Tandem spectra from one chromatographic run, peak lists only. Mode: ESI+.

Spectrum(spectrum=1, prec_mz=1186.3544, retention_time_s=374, ms2=[(184.073,11),(758.567,53),(782.565,100),(783.546,4),(783.572,11),(797.588,2),(805.556,2),(808.581,17),(808.610,3),(809.586,4),(832.580,55),(1186.337,7)])

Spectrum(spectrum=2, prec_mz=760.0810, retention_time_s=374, ms2=[(86.098,3),(125.000,8),(184.073,100),(185.076,29),(757.132,5)])

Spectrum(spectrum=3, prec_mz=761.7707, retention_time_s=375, ms2=[(125.000,3),(184.073,100),(185.076,46),(186.077,34),(187.081,5),(759.134,6)])

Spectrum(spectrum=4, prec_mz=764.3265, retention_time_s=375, ms2=[(184.074,2),(579.534,13),(623.497,100),(761.576,2)])

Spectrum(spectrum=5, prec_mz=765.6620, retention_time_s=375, ms2=[(580.535,12),(623.498,9),(624.503,100)])

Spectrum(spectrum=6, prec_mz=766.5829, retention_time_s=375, ms2=[(184.073,25),(580.538,3),(581.539,10),(623.502,10),(624.503,19),(625.505,100),(758.561,56)])

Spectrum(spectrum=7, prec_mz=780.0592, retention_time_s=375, ms2=[(184.073,77),(185.075,7),(758.564,84),(759.568,100),(760.570,27)])

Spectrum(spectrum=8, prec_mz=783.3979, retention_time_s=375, ms2=[(125.000,4),(184.073,100),(185.076,9)])

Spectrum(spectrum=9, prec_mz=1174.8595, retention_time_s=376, ms2=[(184.073,17),(758.563,100),(759.532,4),(759.570,31),(760.556,2),(760.579,2),(782.562,82),(783.575,33),(784.573,3),(808.581,52),(809.586,30),(832.564,7),(832.596,5),(833.578,7)])

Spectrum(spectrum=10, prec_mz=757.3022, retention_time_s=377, ms2=[(125.001,6),(184.073,100),(185.075,8)])

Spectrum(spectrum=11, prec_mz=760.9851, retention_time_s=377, ms2=[(86.098,3),(125.000,6),(184.073,100),(185.076,50),(186.078,23),(758.126,8)])

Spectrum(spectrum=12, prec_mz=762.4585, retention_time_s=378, ms2=[(86.097,2),(125.002,4),(184.073,100),(185.076,44),(186.077,37),(187.081,7),(498.346,3),(575.509,3),(748.575,4),(758.577,2),(759.572,6),(760.574,8)])

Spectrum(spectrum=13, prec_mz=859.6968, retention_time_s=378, ms2=[(184.072,100),(185.077,9),(758.566,95),(808.577,8)])

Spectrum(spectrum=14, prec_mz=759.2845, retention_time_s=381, ms2=[(86.098,3),(125.000,5),(184.073,100),(185.076,4),(756.128,2)])

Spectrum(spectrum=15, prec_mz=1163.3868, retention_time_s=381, ms2=[(184.073,8),(758.565,64),(759.569,19),(760.572,5),(782.569,5),(783.569,4),(784.580,100),(785.586,9),(808.584,7),(809.588,7),(810.591,2)])

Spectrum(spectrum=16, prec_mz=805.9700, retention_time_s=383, ms2=[(184.073,49),(185.076,4),(759.575,3),(784.583,100),(785.584,91),(786.588,3)])

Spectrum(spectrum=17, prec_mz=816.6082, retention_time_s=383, ms2=[(184.073,41),(504.344,4),(675.533,11),(758.567,100),(806.568,8),(807.561,2),(808.578,30),(809.564,4)])

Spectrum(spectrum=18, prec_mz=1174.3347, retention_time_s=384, ms2=[(184.073,10),(746.567,41),(747.491,2),(747.577,4),(758.550,4),(758.575,10),(772.578,4),(773.589,2),(780.546,6),(782.565,6),(783.566,3),(784.583,100),(785.578,7),(785.616,3),(806.565,15),(808.579,5),(809.580,4),(1174.343,19)])

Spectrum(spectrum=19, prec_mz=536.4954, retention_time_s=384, ms2=[(221.089,11),(250.257,12),(262.252,100),(262.275,6),(280.263,10),(281.054,32),(299.068,13),(341.023,28),(500.474,4),(518.488,83),(519.179,4),(536.498,18)])

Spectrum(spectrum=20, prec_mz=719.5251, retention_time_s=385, ms2=[(125.001,2),(184.073,100),(185.075,6),(186.075,2),(337.270,2),(575.503,16),(576.501,15),(576.528,5),(577.510,24),(578.508,63)])

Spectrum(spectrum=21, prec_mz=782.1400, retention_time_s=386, ms2=[(125.000,3),(184.072,100),(185.074,5),(579.531,16),(599.512,4),(758.572,12),(759.547,8),(759.570,6),(760.571,20),(761.572,7),(761.608,4),(762.570,4)])

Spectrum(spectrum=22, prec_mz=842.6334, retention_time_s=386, ms2=[(184.073,15),(784.581,100),(842.624,17)])

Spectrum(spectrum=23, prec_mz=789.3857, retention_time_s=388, ms2=[(124.998,2),(184.073,100),(185.074,31),(186.078,28),(187.081,7),(506.384,2),(524.315,2),(649.514,7),(731.586,5),(758.543,3),(758.571,17),(759.556,17),(759.594,8),(766.597,4),(768.576,4),(772.559,4),(772.587,16),(773.571,13),(773.592,25),(774.586,54),(775.594,28),(775.621,4),(776.569,6),(776.612,5),(784.578,32),(785.586,75),(786.585,45),(786.624,3),(787.592,39)])

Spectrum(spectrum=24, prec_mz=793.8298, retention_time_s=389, ms2=[(184.073,51),(185.075,7),(784.580,100),(785.583,94)])

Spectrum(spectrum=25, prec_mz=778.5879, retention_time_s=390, ms2=[(184.073,38),(472.252,2),(528.344,4),(529.342,2),(579.532,18),(625.516,11),(637.515,100),(637.910,2),(731.601,29),(742.565,2),(766.569,15),(767.547,2),(767.581,6),(772.584,23),(773.566,3),(773.592,12),(776.075,3)])

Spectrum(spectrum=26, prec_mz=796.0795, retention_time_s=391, ms2=[(125.000,3),(184.072,100),(185.076,6),(186.076,3),(579.530,97),(580.541,3),(606.549,11),(612.509,2),(654.535,5),(747.475,2),(766.562,20),(772.589,2),(778.559,12),(784.585,16),(785.581,6),(785.603,4)])

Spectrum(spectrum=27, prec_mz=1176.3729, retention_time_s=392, ms2=[(184.073,14),(731.610,2),(732.602,3),(734.567,8),(735.554,2),(742.566,9),(759.578,3),(766.570,32),(767.572,22),(768.573,6),(768.595,3),(772.585,11),(773.584,5),(782.542,4),(784.580,100),(785.588,20),(786.582,6),(796.570,5),(797.583,2),(808.579,13),(809.574,8),(810.589,10),(811.594,3),(834.596,2)])

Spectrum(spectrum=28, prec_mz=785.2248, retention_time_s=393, ms2=[(86.098,2),(125.000,4),(184.074,100),(782.058,2)])

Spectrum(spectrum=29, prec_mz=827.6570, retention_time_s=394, ms2=[(124.999,3),(184.073,38),(185.076,4),(463.329,6),(768.592,8),(769.593,92),(808.567,3),(809.641,2),(810.596,7),(810.625,3),(811.596,3),(819.579,2),(822.599,4),(827.656,100)])

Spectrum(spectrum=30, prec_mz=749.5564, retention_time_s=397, ms2=[(184.074,3),(266.284,3),(267.287,3),(279.268,3),(280.271,2),(364.260,42),(365.263,27),(385.273,71),(386.275,100),(508.278,4),(509.281,6),(607.503,4),(608.507,36),(731.519,5)])

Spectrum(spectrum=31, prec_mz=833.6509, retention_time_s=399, ms2=[(86.098,1),(184.072,37),(628.532,1),(650.514,5),(746.579,1),(760.575,8),(761.587,1),(774.489,4),(830.984,1),(833.644,100)])

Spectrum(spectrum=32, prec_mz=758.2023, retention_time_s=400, ms2=[(125.000,3),(184.074,100),(739.605,3)])

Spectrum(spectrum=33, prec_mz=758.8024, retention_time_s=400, ms2=[(125.001,3),(184.074,100),(185.077,18),(740.611,5),(756.182,3)])

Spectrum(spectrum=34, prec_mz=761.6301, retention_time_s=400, ms2=[(86.098,4),(125.001,8),(184.074,100),(184.963,4),(185.076,38),(496.337,3),(497.342,3),(578.521,2),(759.142,14)])

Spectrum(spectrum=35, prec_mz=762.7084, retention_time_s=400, ms2=[(86.098,2),(125.000,6),(184.074,100),(185.077,53),(186.078,26),(760.144,11)])

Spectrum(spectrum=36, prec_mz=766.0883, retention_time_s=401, ms2=[(86.096,3),(125.004,5),(184.074,100),(185.076,35),(186.078,35),(187.078,2),(187.086,6),(188.079,4),(254.255,5),(340.292,3),(341.309,4),(580.538,69),(625.517,93),(762.583,47),(762.628,2)])

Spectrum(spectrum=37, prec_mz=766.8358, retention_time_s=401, ms2=[(184.074,20),(341.305,3),(625.518,100)])

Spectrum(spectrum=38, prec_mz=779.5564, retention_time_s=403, ms2=[(86.099,1),(177.158,1),(184.074,6),(185.072,1),(186.069,1),(445.261,1),(478.255,1),(478.328,15),(504.341,19),(577.482,3),(577.518,6),(596.529,4),(636.542,1),(638.537,2),(638.566,1),(651.440,4),(720.519,1),(739.428,1),(739.453,3),(760.582,16),(761.574,1),(761.595,2),(762.590,5),(763.558,1),(777.042,1),(777.083,1),(779.557,100)])

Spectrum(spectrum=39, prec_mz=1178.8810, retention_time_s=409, ms2=[(184.073,12),(760.582,50),(761.581,25),(786.594,100),(787.596,37),(788.574,2),(788.615,4),(810.594,56),(811.600,24),(1178.869,4)])

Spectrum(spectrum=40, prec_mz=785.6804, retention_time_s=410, ms2=[(125.003,4),(184.073,100),(185.076,19),(186.077,5),(767.646,4)])

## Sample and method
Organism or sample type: Homo sapiens
Material: plasma
Clinical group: metabolic syndrome
Time: visit 4
Title: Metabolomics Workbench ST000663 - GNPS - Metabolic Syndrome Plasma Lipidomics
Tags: Metabolomics Workbench, ST000663, MS analysis
Accession: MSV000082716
